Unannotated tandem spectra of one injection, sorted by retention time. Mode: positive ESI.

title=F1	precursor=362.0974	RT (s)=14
idx|mass|Intensity
1|97.0282|23
2|152.0217|17
3|158.9960|23
4|177.0077|20
5|182.0324|51
6|191.0374|100
7|200.0437|21
8|201.0050|16
9|203.0261|13
10|219.0189|26
11|237.0279|27
12|242.0549|12
13|261.0285|42
14|263.0557|14
15|272.0672|29
16|279.0407|87
17|321.0466|22
18|347.0954|15
END

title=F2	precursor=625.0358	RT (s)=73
idx|mass|Intensity
1|393.9709|4
2|413.9783|2
3|455.9867|3
4|475.9927|4
5|477.9908|5
6|540.0076|11
7|541.0053|3
8|558.0150|7
9|622.0292|100
10|623.0317|32
END

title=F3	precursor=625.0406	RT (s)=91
idx|mass|Intensity
1|331.9531|2
2|351.9578|2
3|393.9700|6
4|413.9771|3
5|415.9710|3
6|455.9891|4
7|475.9908|2
8|477.9901|6
9|540.0062|17
10|541.0101|5
11|558.0159|5
12|622.0288|100
13|623.0317|33
END

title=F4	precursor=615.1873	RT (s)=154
idx|mass|Intensity
1|146.0667|4
2|301.0721|22
3|302.0709|2
4|337.1036|100
5|338.1075|17
6|339.1045|5
7|348.0553|3
8|371.0711|2
9|522.8431|2
10|587.0358|2
END

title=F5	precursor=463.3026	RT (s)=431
idx|mass|Intensity
1|140.9502|7
2|203.9693|6
3|205.0028|6
4|218.0725|5
5|238.9936|6
6|242.9767|6
7|272.8562|8
8|282.9419|6
9|330.9014|6
10|360.2075|6
11|362.8697|8
12|364.9788|5
13|377.0330|6
14|420.8346|6
15|425.2972|6
16|439.1469|8
17|461.2588|11
18|463.3029|100
END

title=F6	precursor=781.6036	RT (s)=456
idx|mass|Intensity
1|123.1181|5
2|146.9802|11
3|184.0738|100
4|185.0772|7
5|345.1659|4
6|350.2736|4
7|374.0828|5
8|385.8979|5
9|386.2766|7
10|434.2325|4
11|551.3953|5
12|570.6907|6
13|597.4844|10
14|598.5576|10
15|599.4808|5
16|708.9471|4
17|721.4728|4
18|722.5468|13
END

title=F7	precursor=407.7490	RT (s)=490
idx|mass|Intensity
1|86.0989|13
2|98.9890|6
3|125.0003|11
4|149.0116|8
5|184.0731|100
6|185.0736|10
7|189.0098|5
8|189.0286|6
9|205.0478|6
10|210.9280|5
11|211.9971|5
12|219.0320|5
13|241.0787|6
14|264.2664|18
15|319.1944|10
16|335.1633|5
17|349.2145|5
18|376.2698|5
END

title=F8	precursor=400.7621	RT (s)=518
idx|mass|Intensity
1|86.1090|8
2|92.0653|6
3|115.9658|20
4|155.0330|7
5|161.0076|7
6|166.0697|7
7|169.0177|7
8|183.0406|10
9|184.0739|100
10|185.0764|10
11|209.0798|7
12|248.0587|9
13|272.9897|8
14|273.9953|10
15|278.0856|7
16|297.9655|7
17|337.2047|14
18|355.2154|8
END

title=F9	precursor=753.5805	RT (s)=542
idx|mass|Intensity
1|146.9864|4
2|184.0737|100
3|185.0774|6
4|203.1810|6
5|337.2783|4
6|358.3153|3
7|361.2750|16
8|362.2868|5
9|364.2606|6
10|389.3032|7
11|392.2931|7
12|568.5098|3
13|570.5280|22
14|571.5310|3
15|692.5054|3
16|694.5140|17
17|695.5101|6
18|753.5888|11
END

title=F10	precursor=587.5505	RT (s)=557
idx|mass|Intensity
1|191.1046|3
2|211.1514|4
3|244.9370|3
4|264.2657|3
5|269.2251|3
6|313.2769|3
7|323.3124|3
8|337.2946|3
9|378.6819|4
10|484.7388|3
11|558.0117|3
12|587.5516|100
END

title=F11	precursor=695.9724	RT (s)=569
idx|mass|Intensity
1|87.0451|100
2|117.0891|39
3|215.1783|37
4|266.1074|38
5|274.2782|51
6|279.1131|50
7|311.2958|35
8|359.2075|71
9|372.2021|46
10|417.2456|57
11|440.4032|43
12|475.2906|77
13|527.3347|35
14|568.8672|39
15|591.3643|57
16|649.4194|56
17|650.4063|38
18|675.4515|35
END

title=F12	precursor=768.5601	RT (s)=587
idx|mass|Intensity
1|109.1050|9
2|120.9661|10
3|164.0066|13
4|182.0320|6
5|184.0738|53
6|265.2513|9
7|267.2654|6
8|332.2968|8
9|339.2880|8
10|341.3009|6
11|603.5354|6
12|627.5378|100
13|628.5519|26
14|629.5525|55
15|630.5609|25
16|631.5716|6
17|765.5425|5
18|766.5351|9
END

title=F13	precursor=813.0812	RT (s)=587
idx|mass|Intensity
1|115.0733|5
2|184.0737|100
3|185.0754|8
4|233.1799|5
5|291.2151|6
6|313.1989|8
7|389.2532|9
8|445.2847|6
9|447.2942|8
10|488.3296|6
11|505.3353|5
12|563.3759|10
13|564.3699|5
14|603.5468|5
15|621.4163|13
16|622.4305|5
17|737.5044|10
18|738.4988|4
END

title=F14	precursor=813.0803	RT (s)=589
idx|mass|Intensity
1|108.0953|7
2|117.0902|10
3|175.1336|19
4|184.0746|100
5|185.0788|14
6|215.1752|12
7|233.1786|7
8|313.1999|7
9|389.2593|13
10|390.2512|7
11|447.2916|11
12|505.3396|19
13|563.3692|18
14|621.4250|7
15|679.4688|8
16|680.4773|6
17|737.5137|7
18|795.5477|10
END

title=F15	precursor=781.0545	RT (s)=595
idx|mass|Intensity
1|87.0465|7
2|117.0900|6
3|175.1338|5
4|176.1301|4
5|184.0734|100
6|203.1255|5
7|224.0647|4
8|299.0634|4
9|356.0729|5
10|357.0909|4
11|387.2874|4
12|417.2426|5
13|475.2899|13
14|533.3246|10
15|591.3707|4
16|649.4155|4
17|708.4571|4
18|765.5029|6
END

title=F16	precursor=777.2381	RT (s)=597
idx|mass|Intensity
1|167.0571|12
2|223.0636|23
3|224.0618|14
4|225.0423|13
5|281.0521|17
6|285.0128|20
7|299.0615|53
8|300.0619|23
9|303.0212|13
10|355.0705|100
11|356.0704|33
12|357.0657|21
13|359.0286|43
14|360.0283|19
15|361.0275|11
16|371.0976|32
17|373.0836|24
18|429.0876|29
END

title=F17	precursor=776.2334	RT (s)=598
idx|mass|Intensity
1|223.0656|18
2|225.0457|24
3|281.0524|13
4|285.0104|28
5|299.0627|68
6|301.0640|10
7|303.0209|12
8|341.0143|18
9|355.0699|100
10|356.0716|29
11|357.0692|16
12|359.0281|30
13|360.0321|23
14|371.1003|33
15|372.1062|13
16|373.0950|11
17|429.0907|24
18|430.0869|11
END

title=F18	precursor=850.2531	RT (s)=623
idx|mass|Intensity
1|223.0635|41
2|281.0542|12
3|285.0114|32
4|299.0615|45
5|300.0587|26
6|303.0215|13
7|337.1668|14
8|341.0171|17
9|355.0730|100
10|356.0728|31
11|357.0679|25
12|359.0279|37
13|361.0309|15
14|371.1008|43
15|373.0809|25
16|415.0325|13
17|429.0871|45
18|445.1180|12
END

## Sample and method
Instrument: maXis
Run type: blank
Method: positive ESI, C18 RP-UPLC, maXis Impact, methanol blank
